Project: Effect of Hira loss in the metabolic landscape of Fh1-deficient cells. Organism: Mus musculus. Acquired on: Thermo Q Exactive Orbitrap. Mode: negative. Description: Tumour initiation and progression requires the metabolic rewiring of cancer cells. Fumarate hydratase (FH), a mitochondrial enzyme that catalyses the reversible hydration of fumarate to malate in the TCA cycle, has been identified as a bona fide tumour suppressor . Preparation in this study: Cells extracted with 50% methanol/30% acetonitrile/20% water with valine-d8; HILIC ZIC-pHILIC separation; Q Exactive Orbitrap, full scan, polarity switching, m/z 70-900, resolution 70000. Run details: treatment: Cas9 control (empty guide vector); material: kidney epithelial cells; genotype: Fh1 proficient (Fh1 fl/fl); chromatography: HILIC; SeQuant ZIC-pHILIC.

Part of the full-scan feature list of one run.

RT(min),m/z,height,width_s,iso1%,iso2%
5.65,157.124,2.1e6,86,-,-
5.70,94.981,3.0e6,24,-,-
5.90,101.061,2.2e6,8,-,-
5.96,151.061,4.8e6,16,5,1
5.96,139.007,2.6e6,79,-,-
6.00,170.997,3.1e6,35,-,-
6.11,114.056,1.9e7,19,7,1
6.11,94.981,2.9e6,43,-,-
6.13,101.061,2.3e6,12,-,-
6.17,80.917,3.1e6,29,-,-
6.25,252.885,2.5e6,28,-,-
6.25,91.022,1.9e6,67,-,-
6.27,78.919,2.8e6,29,-,-
6.27,135.030,2.3e6,9,-,-
6.29,254.883,2.6e6,28,-,-
6.35,101.061,2.2e6,9,-,-
6.37,143.108,1.9e6,76,-,-
6.46,101.061,2.1e6,20,-,-
6.60,258.983,1.9e6,14,7,102
6.60,143.108,1.8e6,36,-,-
6.68,96.970,7.0e6,8,-,-
6.72,135.030,3.3e6,27,-,-
6.72,139.007,1.9e6,22,-,-
6.73,98.967,3.8e6,9,-,-
6.79,139.007,2.0e6,5,-,-
6.81,98.967,3.9e6,5,-,-
6.81,101.061,1.8e6,42,-,-
6.81,132.868,1.4e6,34,-,-
6.83,367.106,2.1e7,16,13,3
6.83,366.110,5.4e6,15,-,-
6.89,96.970,1.2e7,13,-,-
6.89,179.056,6.2e6,23,-,-
6.93,215.033,1.3e8,24,7,34
6.93,89.024,3.0e6,8,-,-
6.97,98.967,5.8e6,9,-,-
6.97,135.030,4.5e6,15,-,-
6.98,283.030,5.9e6,27,6,-
6.98,361.008,4.4e6,22,12,6
7.00,180.067,1.9e7,27,10,-
7.00,96.970,1.5e7,8,-,-
7.00,94.981,1.8e6,17,-,-
7.00,282.034,1.4e6,28,-,-
7.04,319.007,3.2e6,23,14,36
7.04,139.007,2.7e6,24,-,-
7.06,98.967,6.0e6,6,-,-
7.10,96.970,1.8e7,12,-,-
7.12,129.033,1.3e6,7,-,-
7.14,246.058,1.3e7,56,7,38
7.14,208.935,1.3e7,20,-,-
7.14,210.932,5.3e6,20,-,-
7.14,169.099,3.6e6,22,-,-
7.14,216.044,1.8e6,14,-,-
7.14,196.065,1.6e6,54,7,-
7.14,417.181,1.5e6,30,-,-
7.16,286.913,2.5e6,22,-,-
7.16,312.909,1.9e6,22,25,42
7.16,209.935,1.4e6,20,13,31
7.16,288.910,1.2e6,20,-,-
7.22,135.030,5.2e6,23,-,-
7.22,166.055,3.2e6,8,-,-
7.22,330.920,1.6e6,22,26,-
7.25,98.967,6.9e6,10,-,-
7.27,157.037,9.2e6,13,4,1
7.29,128.036,4.3e6,10,-,-
7.31,94.981,1.2e6,12,-,-
7.31,198.955,1.2e6,23,-,-
7.37,98.967,6.8e6,3,-,-
7.41,105.019,2.2e6,10,-,-
7.43,119.035,4.0e6,12,-,-
7.49,128.036,1.0e7,12,-,-
7.49,89.024,2.5e6,36,-,-
7.52,158.082,1.3e6,19,-,-
7.54,117.019,2.2e6,15,-,-
7.56,96.970,2.3e7,13,-,-
7.56,98.967,8.3e6,14,1,-
7.60,128.036,1.4e7,7,6,10
7.64,119.035,6.8e6,17,4,-
7.64,105.019,4.4e6,19,3,-
7.64,117.020,2.8e6,10,6,-
7.64,116.035,1.4e6,22,5,-
7.64,160.062,1.3e6,21,7,-
7.66,129.033,2.7e7,20,5,-
7.66,133.052,2.2e7,19,1,1
7.66,128.036,1.5e7,7,5,8
7.66,192.067,2.4e6,20,14,-
7.66,183.083,2.3e6,21,-,-
7.66,158.083,1.8e6,13,8,-
7.70,96.970,2.7e7,7,-,-
7.70,98.967,9.7e6,7,-,-
7.70,101.061,1.5e6,9,-,-
7.70,75.009,1.2e6,7,-,-
7.72,285.046,7.3e6,21,4,3
7.72,284.050,1.6e6,21,-,-
7.72,207.069,1.4e6,21,-,-
7.74,217.049,1.5e8,17,7,34
7.74,287.053,3.0e6,6,12,-
7.74,165.041,1.5e6,12,-,-
7.76,181.072,3.2e7,15,6,1
7.76,370.141,6.0e6,13,-,-
7.76,94.981,2.8e6,5,-,-
7.76,132.868,1.5e6,10,-,-
7.78,371.137,2.1e7,14,13,3
7.78,134.895,3.2e6,8,-,-
7.79,101.061,2.2e6,6,-,-
7.83,325.095,1.6e6,13,12,-
7.85,211.002,1.4e6,10,5,-
7.93,115.077,2.5e6,48,-,-
7.93,157.124,2.1e6,20,-,-
7.93,171.139,1.6e6,359,-,-
7.97,167.021,3.8e6,10,5,-
7.97,101.061,2.2e6,7,-,-
8.03,139.007,1.8e6,20,-,-
8.07,157.124,2.0e6,24,-,-
8.10,166.055,1.4e7,79,-,-
8.24,170.997,2.9e6,23,-,-
8.24,245.115,2.7e6,13,11,-
8.24,91.022,1.9e6,59,-,-
8.30,245.044,1.6e7,12,6,2
8.30,94.981,3.1e6,50,-,-
8.32,71.014,1.4e6,6,-,-
8.34,369.122,7.3e6,40,14,3
8.34,89.024,5.6e6,13,-,-
8.36,170.997,3.2e6,48,-,-
8.36,368.125,1.9e6,38,-,-
8.38,119.035,2.0e6,14,-,-
8.39,215.033,2.9e7,43,7,34
8.43,349.162,2.4e6,40,17,3
8.43,169.099,2.1e6,58,9,-
8.43,283.030,1.8e6,23,6,3
8.45,179.056,8.0e6,48,-,-
8.45,89.024,6.9e6,7,-,-
8.45,359.121,2.7e6,23,12,4
8.49,139.007,4.5e6,32,-,-
8.49,119.035,2.2e6,7,-,-
8.49,71.014,1.8e6,13,-,-
8.49,361.008,1.5e6,33,15,7
8.49,191.068,1.2e6,15,7,-
8.53,101.061,2.2e6,6,-,-
8.55,119.035,2.1e6,6,-,-
8.61,115.077,2.3e6,7,-,-
8.64,242.052,2.2e6,44,-,-
8.64,305.105,1.4e6,13,-,-
8.64,329.140,1.2e6,13,11,-
8.66,118.051,1.0e8,16,0,1
8.66,298.115,7.7e7,16,11,2
8.66,306.101,5.7e6,13,10,-
8.66,119.054,4.4e6,14,13,-
8.66,139.007,4.3e6,6,-,-
8.66,72.009,1.6e6,15,-,-
8.68,548.174,1.3e6,30,-,-
8.70,367.106,4.9e7,32,14,3
8.70,140.072,2.7e6,66,-,-
8.72,171.007,3.8e6,13,-,-
8.72,131.046,2.0e6,16,-,-
8.72,311.110,1.2e6,16,17,-
8.76,195.051,1.9e7,21,7,-
8.76,89.024,7.2e6,18,4,-
8.76,71.014,2.0e6,16,-,-
8.78,366.110,1.3e7,32,-,-
8.78,547.170,6.1e6,29,-,-
8.78,139.007,4.0e6,18,-,-
8.78,113.025,3.7e6,50,-,-
8.78,546.174,1.7e6,29,-,-
8.78,143.035,1.6e6,56,-,-
8.82,101.024,2.4e6,26,-,-
8.82,119.035,2.3e6,20,5,-
8.84,383.101,2.7e6,25,15,-
8.87,126.003,7.2e6,6,-,-
8.87,115.077,2.5e6,22,-,-
8.87,157.124,2.1e6,33,-,-
8.95,124.003,1.6e6,7,-,-
8.95,124.011,1.4e6,14,-,-
8.97,335.096,2.2e6,16,11,10
8.97,101.061,2.2e6,13,11,-
8.97,130.051,2.0e6,15,8,-
8.99,88.040,9.0e6,5,-,-
8.99,249.023,8.8e6,9,5,9
8.99,125.007,1.9e6,15,-,-
9.01,124.008,2.6e8,14,2,4
9.01,304.072,1.0e7,16,-,-
9.03,121.030,1.4e6,252,-,-
9.05,165.020,2.3e6,22,9,-
9.07,381.111,7.8e6,13,11,2
9.07,71.014,1.3e6,7,-,-
9.09,166.055,1.1e7,5,-,-
9.09,157.124,2.0e6,24,-,-
9.09,154.062,1.5e6,5,-,-
9.09,436.160,1.4e6,14,17,-
9.09,310.126,1.3e6,13,13,-
9.09,184.062,1.2e6,114,11,-
9.10,215.033,3.6e7,5,7,35
9.10,88.040,3.5e7,13,3,1
9.10,130.062,5.8e6,11,5,-
9.10,292.073,2.2e6,5,-,-
9.10,305.046,1.5e6,26,10,-
9.10,96.970,1.4e6,6,-,-
9.12,140.072,3.2e6,88,-,-
9.12,242.080,2.7e6,16,3,-
9.14,387.166,4.9e6,10,17,3
9.16,94.981,3.2e6,15,-,-
